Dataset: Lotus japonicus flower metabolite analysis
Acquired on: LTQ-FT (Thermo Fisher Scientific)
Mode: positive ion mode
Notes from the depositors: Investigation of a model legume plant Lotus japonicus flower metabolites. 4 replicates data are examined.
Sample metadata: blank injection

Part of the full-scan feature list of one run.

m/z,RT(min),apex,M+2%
436.343,5.06,1.6e5,-
391.285,5.06,1.2e5,-
827.626,5.06,6.4e3,-
464.374,5.09,1.3e4,-
207.159,5.09,5.0e3,-
224.186,5.19,1.2e4,-
250.209,5.26,5.6e3,-
464.374,5.32,1.0e4,-
266.232,5.38,1.8e5,-
295.267,5.40,6.6e4,-
267.236,5.43,2.4e4,-
295.262,5.44,4.9e3,-
294.259,5.50,3.2e4,-
296.271,5.52,4.9e3,-
224.187,5.53,1.5e5,-
271.187,5.53,1.7e4,-
250.209,5.53,1.6e4,-
294.264,5.54,4.1e5,-
207.159,5.69,3.1e4,-
266.228,5.88,9.9e3,-
684.205,5.98,5.6e3,-
271.187,6.04,1.3e4,-
238.203,6.10,1.3e4,-
266.228,6.17,8.3e3,-
271.188,6.21,1.2e4,-
207.158,6.23,3.3e4,-
238.201,6.23,1.6e4,-
250.210,6.31,1.1e4,-
392.288,6.41,4.7e3,-
238.201,6.68,1.1e4,-
224.184,6.69,1.6e5,-
296.265,6.75,9.8e3,-
296.270,6.78,1.6e4,-
280.248,6.87,8.8e3,-
610.185,6.90,1.0e4,-
271.189,6.91,1.8e4,-
322.295,6.94,1.7e4,-
207.160,6.97,4.2e4,-
271.189,6.97,2.3e4,-
252.217,6.99,1.2e5,-
253.220,7.05,1.8e4,-
207.159,7.10,4.8e4,-
296.273,7.14,1.2e4,-
271.188,7.28,1.6e4,-
224.187,7.29,1.5e5,-
250.209,7.34,1.4e4,-
238.202,7.36,1.3e4,-
271.275,7.43,9.5e3,-
250.208,7.64,7.7e3,-
271.186,7.71,1.1e4,-
238.203,7.99,8.8e3,-
271.188,8.02,1.2e4,-
271.186,8.10,7.5e3,-
246.171,8.12,9.5e3,-
207.159,8.16,2.6e4,-
324.217,8.23,8.8e3,-
271.189,8.26,1.0e4,-
238.201,8.28,9.8e3,-
253.220,8.38,1.4e4,-
240.183,8.52,7.9e3,-
271.187,8.57,8.4e3,-
271.189,8.63,9.4e3,-
324.216,8.75,9.8e3,-
250.210,8.82,1.4e4,-
246.168,8.89,1.4e4,-
324.206,9.17,9.9e3,-
238.202,9.29,5.8e3,-
324.208,9.43,5.9e3,-
250.211,9.49,1.1e4,-
271.189,9.49,7.5e3,-
207.161,9.50,2.5e4,-
296.272,9.63,5.7e3,-
306.263,9.65,6.9e3,-
271.186,9.70,1.7e4,-
324.218,9.70,1.4e4,-
324.215,9.77,1.2e4,-
246.168,9.81,1.8e4,-
240.179,9.81,1.1e4,-
207.159,9.83,2.7e4,-
243.243,9.94,5.7e3,-
246.169,10.01,1.9e4,-
324.216,10.20,8.5e3,-
250.208,10.24,1.4e4,-
224.185,10.45,1.2e5,-
250.210,10.68,1.4e4,-
207.160,10.75,2.4e4,-
324.218,10.75,1.4e4,-
243.243,10.94,5.1e3,-
246.168,10.97,1.3e4,-
271.274,11.08,1.1e4,-
464.374,11.08,6.3e3,-
280.248,11.38,6.3e3,-
253.221,11.39,1.5e4,-
296.270,11.46,6.0e3,-
324.218,11.57,1.0e4,-
250.209,11.59,1.5e4,-
225.187,11.62,1.4e4,-
324.206,11.69,6.9e3,-
240.181,11.77,6.8e3,-
271.275,11.80,1.6e4,-
240.183,11.84,9.3e3,-
266.228,11.86,4.8e3,-
207.158,11.89,2.2e4,-
296.273,12.02,6.2e3,-
224.185,12.19,1.2e5,-
207.160,12.19,2.6e4,-
324.209,12.29,6.2e3,-
224.185,12.37,1.1e5,-
250.208,12.41,1.2e4,-
224.186,12.53,1.1e5,-
324.210,12.58,9.8e3,-
238.202,12.58,8.0e3,-
238.202,12.66,7.5e3,-
271.190,12.67,1.0e4,-
207.159,12.71,2.6e4,-
246.171,12.82,8.9e3,-
271.187,12.85,1.2e4,-
224.186,12.87,1.1e5,-
324.205,12.87,7.5e3,-
271.276,12.89,1.0e4,-
207.158,12.96,2.7e4,-
225.187,12.96,1.8e4,-
266.228,13.11,4.8e3,-
271.275,13.34,1.7e4,-
250.208,13.34,1.1e4,-
324.207,13.53,6.7e3,-
324.218,13.57,9.9e3,-
296.270,13.60,8.7e3,-
271.186,13.64,1.2e4,-
250.209,13.71,1.3e4,-
207.160,13.73,2.5e4,-
271.186,13.73,1.3e4,-
238.201,13.75,1.2e4,-
271.186,14.13,1.1e4,-
250.210,14.44,1.4e4,-
324.216,14.52,8.9e3,-
306.263,14.65,5.8e3,-
324.208,14.68,7.6e3,-
207.159,14.74,5.2e3,-
207.158,14.86,2.7e4,-
324.216,14.86,9.3e3,-
610.185,14.87,6.8e3,-
266.228,14.87,4.7e3,-
253.220,14.95,1.3e4,-
250.209,15.18,1.4e4,-
271.189,15.23,1.4e4,-
207.159,15.25,2.9e4,-
253.219,15.27,1.6e4,-
250.208,15.34,9.8e3,-
437.346,15.34,8.5e3,-
464.374,15.34,4.8e3,-
324.216,15.54,1.1e4,-
243.242,15.72,1.7e4,-
271.274,15.97,1.2e4,-
271.189,15.99,1.6e4,-
296.265,15.99,7.0e3,-
280.248,16.04,5.7e3,-
224.184,16.06,1.2e5,-
240.178,16.18,7.0e3,-
296.272,16.20,6.9e3,-
324.209,16.24,6.5e3,-
266.228,16.25,4.8e3,-
207.160,16.29,3.6e4,-
224.187,16.34,1.2e5,-
271.187,16.43,1.5e4,-
324.218,16.45,6.9e3,-
392.288,16.59,5.0e3,-
207.159,16.60,2.4e4,-
324.217,16.71,7.3e3,-
296.269,16.73,7.4e3,-
240.182,16.74,1.3e4,-
238.201,16.76,1.1e4,-
324.206,16.76,7.1e3,-
207.159,16.84,6.4e3,-
240.182,16.87,1.5e4,-
208.190,16.87,1.2e4,-
271.274,17.03,1.2e4,-
266.228,17.05,5.2e3,-
208.192,17.13,1.6e4,-
271.189,17.17,1.5e4,-
241.185,17.19,1.9e4,-
250.209,17.22,1.3e4,-
207.157,17.26,3.6e4,-
240.180,17.38,1.5e5,-
213.019,17.41,3.2e4,-
250.209,17.47,1.3e4,-
213.016,17.50,2.5e4,-
271.189,17.54,1.7e4,-
306.265,17.57,6.8e3,-
266.228,17.63,4.9e3,-
208.192,17.68,1.0e4,-
243.243,17.77,9.9e3,-
240.179,17.80,7.4e4,-
271.188,17.80,1.7e4,-
238.203,17.83,9.4e3,-
610.185,17.92,8.4e3,-
271.188,17.93,1.5e4,-
241.182,18.01,1.3e4,-
241.183,18.10,1.6e4,-
240.176,18.12,1.1e5,-
271.189,18.13,1.8e4,-
250.209,18.19,1.1e4,-
241.185,18.30,4.8e4,-
253.220,18.33,4.9e3,-
271.189,18.34,1.3e4,-
266.228,18.34,4.7e3,-
212.149,18.35,1.3e4,-
437.346,18.35,5.5e3,-
280.248,18.37,5.0e3,-
268.212,18.53,4.8e3,-
217.104,18.56,3.7e4,-
296.270,18.58,4.9e3,-
207.159,18.59,7.5e3,-
224.186,18.63,1.2e5,-
271.188,18.63,1.4e4,-
217.103,18.64,3.0e4,-
250.209,18.64,1.2e4,-
271.188,18.72,1.7e4,-
240.181,18.73,2.4e5,-
241.185,18.86,2.5e4,-
271.187,18.88,1.8e4,-
294.259,18.89,1.3e4,-
241.184,18.93,2.9e4,-
296.270,18.93,9.8e3,-
306.263,18.98,5.0e3,-
250.209,19.01,1.6e4,-
306.265,19.09,6.1e3,-
266.228,19.15,5.0e3,-
437.346,19.19,7.4e3,-
294.259,19.25,1.3e4,-
271.189,19.28,1.6e4,-
271.187,19.32,1.9e4,-
207.159,19.37,7.3e3,-
224.186,19.48,1.5e4,-
271.188,19.51,1.5e4,-
225.187,19.60,2.1e4,-
241.184,19.77,2.1e4,-
241.184,19.83,1.8e4,-
271.187,20.04,1.7e4,-
294.259,20.05,1.3e4,-
611.185,20.05,4.7e3,-
238.202,20.13,9.7e3,-
271.190,20.16,1.8e4,-
610.185,20.22,8.1e3,-
266.228,20.22,4.8e3,-
207.161,20.28,2.8e4,-
250.208,20.33,1.5e4,-
241.183,20.34,1.6e4,-
280.248,20.34,6.8e3,-
253.220,20.36,1.6e4,-
324.216,20.43,7.5e3,-
296.270,20.45,8.9e3,-
224.185,20.46,9.8e4,-
306.264,20.46,4.7e3,-
239.151,20.50,2.0e4,-
241.183,20.50,1.1e4,-
240.181,20.55,1.1e5,-
271.189,20.58,1.7e4,-
253.220,20.65,1.5e4,-
224.186,20.65,1.4e4,-
271.188,20.70,1.5e4,-
239.150,20.72,2.0e4,-
212.151,20.79,5.7e4,-
257.179,20.80,1.4e4,-
239.149,20.82,2.8e4,-
271.189,20.85,1.4e4,-
322.295,20.88,9.9e3,-
610.185,20.88,6.9e3,-
239.148,20.89,5.1e4,-
207.159,20.89,6.8e3,-
240.180,20.94,1.0e5,-
212.147,20.96,4.9e4,-
257.179,20.96,5.0e3,-
261.131,20.96,5.0e3,-
239.149,20.97,4.3e4,-
437.346,21.06,6.5e3,-
271.189,21.08,1.3e4,-
610.184,21.09,8.5e3,-
280.248,21.16,5.1e3,-
250.209,21.21,9.0e3,-
253.219,21.22,1.1e4,-
285.202,21.23,1.2e5,-
256.175,21.23,1.3e5,-
261.131,21.23,1.8e4,-
284.206,21.25,4.7e5,-
207.158,21.26,2.7e4,-
294.259,21.30,6.8e3,-
285.210,21.39,8.5e4,-
239.150,21.42,9.3e4,-
257.177,21.44,4.3e4,-
285.203,21.48,6.7e4,-
266.228,21.55,4.7e3,-
271.188,21.66,4.8e3,-
253.222,21.70,1.3e4,-
437.346,21.80,6.4e3,-
240.181,21.81,8.8e4,-
280.248,21.81,5.2e3,-
207.157,21.85,3.4e4,-
271.186,21.86,2.0e4,-
610.185,21.95,8.1e3,-
241.183,21.99,1.4e4,-
271.187,22.10,2.0e4,-
241.185,22.11,1.1e4,-
207.158,22.12,3.1e4,-
250.209,22.12,1.4e4,-
294.259,22.15,1.2e4,-
280.248,22.17,5.4e3,-
266.228,22.18,5.0e3,-
261.132,22.22,1.7e4,-
241.183,22.26,1.4e4,-
240.181,22.29,9.6e4,-
207.161,22.33,3.6e4,-
241.183,22.33,1.0e4,-
240.180,22.42,9.5e4,-
294.259,22.45,1.4e4,-
271.189,22.56,1.4e4,-
257.179,22.57,1.8e4,-
306.264,22.62,7.5e3,-
271.189,22.67,1.1e4,-
239.149,22.69,2.8e4,-
391.284,22.76,1.4e4,-
257.180,22.77,1.6e4,-
266.228,22.92,5.8e3,-
257.179,22.97,1.7e4,-
296.269,22.99,1.0e4,-
271.189,23.02,1.9e4,-
253.220,23.11,1.5e4,-
437.346,23.11,7.4e3,-
207.158,23.21,3.1e4,-
610.185,23.21,8.1e3,-
294.259,23.24,1.2e4,-
253.220,23.28,1.6e4,-
241.184,23.30,1.1e4,-
223.462,23.47,5.4e3,-
328.227,23.48,9.1e3,-
306.266,23.49,1.0e4,-
300.196,23.49,5.7e3,-
256.175,23.52,9.2e4,-
240.179,23.55,8.1e4,-
239.149,23.56,2.6e4,-
253.220,23.56,6.4e3,-
610.185,23.58,7.5e3,-
280.248,23.59,5.5e3,-
250.209,23.62,6.4e3,-
239.150,23.63,2.2e4,-
322.295,23.63,1.1e4,-
305.150,23.68,9.1e4,-
300.202,23.69,4.1e5,-
328.233,23.71,5.9e5,-
300.196,23.72,2.7e4,-
305.157,23.73,2.7e4,-
240.182,23.74,7.1e4,-
328.227,23.75,3.8e4,-
330.234,23.76,2.3e4,-
283.175,23.78,9.3e4,-
253.220,23.82,1.5e4,-
250.209,23.95,1.4e4,-
266.228,23.96,5.2e3,-
300.196,24.01,8.6e3,-
271.190,24.02,1.7e4,-
250.208,24.05,2.2e4,-
207.158,24.08,4.6e4,-
306.264,24.12,7.2e3,-
305.156,24.14,2.6e4,-
240.180,24.16,7.6e4,-
305.159,24.24,1.8e4,-
238.201,24.30,1.5e4,-
240.161,24.35,8.0e4,-
271.187,24.42,2.0e4,-
328.225,24.43,1.8e5,-
252.212,24.43,6.5e4,-
239.150,24.45,1.8e4,-
241.185,24.49,1.1e4,-
241.184,24.56,1.2e4,-
328.228,24.57,1.5e5,-
306.263,24.57,7.5e3,-
328.225,24.64,1.4e5,-
239.148,24.70,1.7e4,-
253.219,24.73,1.6e4,-
257.178,24.76,9.6e3,-
391.284,24.81,1.4e4,-
266.228,24.83,5.4e3,-
257.178,24.88,8.0e3,-
306.262,24.95,9.4e3,-
239.149,24.98,2.2e4,-
207.159,25.00,3.1e4,-
295.261,25.01,4.1e4,-
239.147,25.05,2.8e4,-
436.342,25.08,2.3e4,-
328.228,25.11,1.0e5,-
239.150,25.29,2.0e4,-
212.151,25.32,3.7e4,-
271.188,25.35,2.3e4,-
610.185,25.37,9.2e3,-
213.020,25.43,2.6e4,-
392.288,25.45,5.0e3,-
306.263,25.49,7.3e3,-
271.187,25.52,1.8e4,-
240.181,25.56,7.8e4,-
301.207,25.59,1.8e4,-
